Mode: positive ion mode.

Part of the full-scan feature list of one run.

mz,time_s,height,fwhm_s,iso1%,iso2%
117.948,42,2.4e1,4,-,-
585.888,42,4.7e1,3,-,-
675.818,42,3.9e1,3,-,-
468.920,42,3.5e1,4,-,-
901.797,42,2.8e1,3,-,-
984.799,42,2.8e1,3,-,-
402.940,42,2.2e1,3,-,-
883.807,42,1.8e1,4,-,-
100.027,43,6.3e1,4,-,-
757.836,43,6.0e1,2,-,-
215.919,43,5.7e1,3,-,-
726.865,43,5.3e1,3,-,-
529.875,43,5.3e1,3,-,-
301.908,43,3.8e1,4,-,-
698.865,43,3.3e1,2,-,-
684.837,43,3.1e1,3,-,-
843.815,43,3.0e1,4,65,-
787.813,43,2.7e1,3,-,-
367.877,43,2.2e1,4,-,-
926.833,43,1.9e1,3,-,-
401.947,43,1.9e1,4,-,-
998.804,43,1.1e1,4,-,-
754.863,43,6.2e1,3,-,-
450.902,43,6.0e1,3,-,-
870.827,43,5.6e1,3,-,-
256.948,43,5.6e1,4,-,-
497.917,43,5.1e1,4,-,-
110.317,43,4.5e1,3,-,-
189.102,43,4.4e1,4,-,-
261.034,43,3.9e1,3,-,-
130.019,43,3.8e1,3,-,-
241.012,43,3.8e1,4,-,-
704.796,43,3.6e1,3,-,-
482.860,43,3.5e1,3,-,-
899.803,43,3.3e1,4,-,-
840.848,43,3.2e1,3,-,-
501.887,43,3.1e1,3,-,-
812.845,43,2.7e1,3,-,-
149.957,43,2.4e1,2,-,-
816.796,43,2.2e1,3,-,-
560.845,43,2.2e1,3,-,-
168.053,43,2.2e1,4,-,-
110.679,43,2.0e1,3,-,-
759.834,43,1.9e1,4,-,-
103.559,43,1.6e1,3,-,-
570.847,43,1.5e1,4,-,-
110.264,44,6.0e1,3,-,-
556.862,44,5.9e1,4,-,-
141.965,44,5.7e1,4,-,-
442.882,44,5.5e1,4,-,-
327.903,44,5.3e1,4,-,-
443.884,44,4.8e1,4,-,-
105.007,44,3.8e1,3,-,-
682.825,44,3.6e1,3,-,-
681.823,44,2.8e1,4,-,-
263.936,44,2.1e1,4,-,-
1128.746,44,1.4e1,3,-,-
358.843,47,5.0e1,2,-,-
207.895,48,5.9e1,2,-,-
1312.316,48,5.4e1,3,-,-
984.451,48,5.8e1,2,-,-
176.895,51,3.1e1,4,-,-
177.066,52,6.2e1,4,-,-
203.057,53,4.1e1,4,-,-
306.137,55,5.3e1,4,-,-
187.110,55,3.8e1,4,-,-
204.091,55,3.7e1,2,-,-
1032.315,56,6.4e1,2,-,-
1750.555,56,5.9e1,2,-,-
136.065,56,5.8e1,3,-,-
1227.380,56,4.1e1,2,-,-
324.069,56,4.0e1,3,-,-
189.045,56,3.7e1,3,-,-
143.038,56,2.2e1,6,-,-
691.192,56,2.1e1,2,-,-
696.228,56,6.3e1,2,55,-
322.094,56,6.0e1,4,-,-
475.185,56,5.1e1,3,-,-
712.196,56,4.4e1,2,-,-
451.061,56,3.3e1,4,-,-
462.197,57,6.4e1,5,-,-
134.048,57,6.2e1,10,-,-
576.105,57,4.7e1,4,-,-
1067.331,57,4.7e1,4,-,-
354.109,57,2.8e1,6,-,-
728.156,57,2.6e1,2,-,-
525.670,57,2.6e1,4,-,-
836.117,57,2.5e1,3,-,-
1201.242,57,6.3e1,3,50,-
366.109,57,5.2e1,5,-,-
805.187,57,4.4e1,7,-,-
837.139,57,4.3e1,10,-,-
603.049,57,3.3e1,3,-,-
897.085,58,1.6e1,4,-,-
169.017,58,5.9e1,4,-,-
860.120,58,3.7e1,6,-,-
1101.112,58,3.4e1,3,-,-
210.942,58,1.3e1,4,-,-
1239.206,59,3.9e1,5,-,-
174.897,59,2.6e1,4,-,-
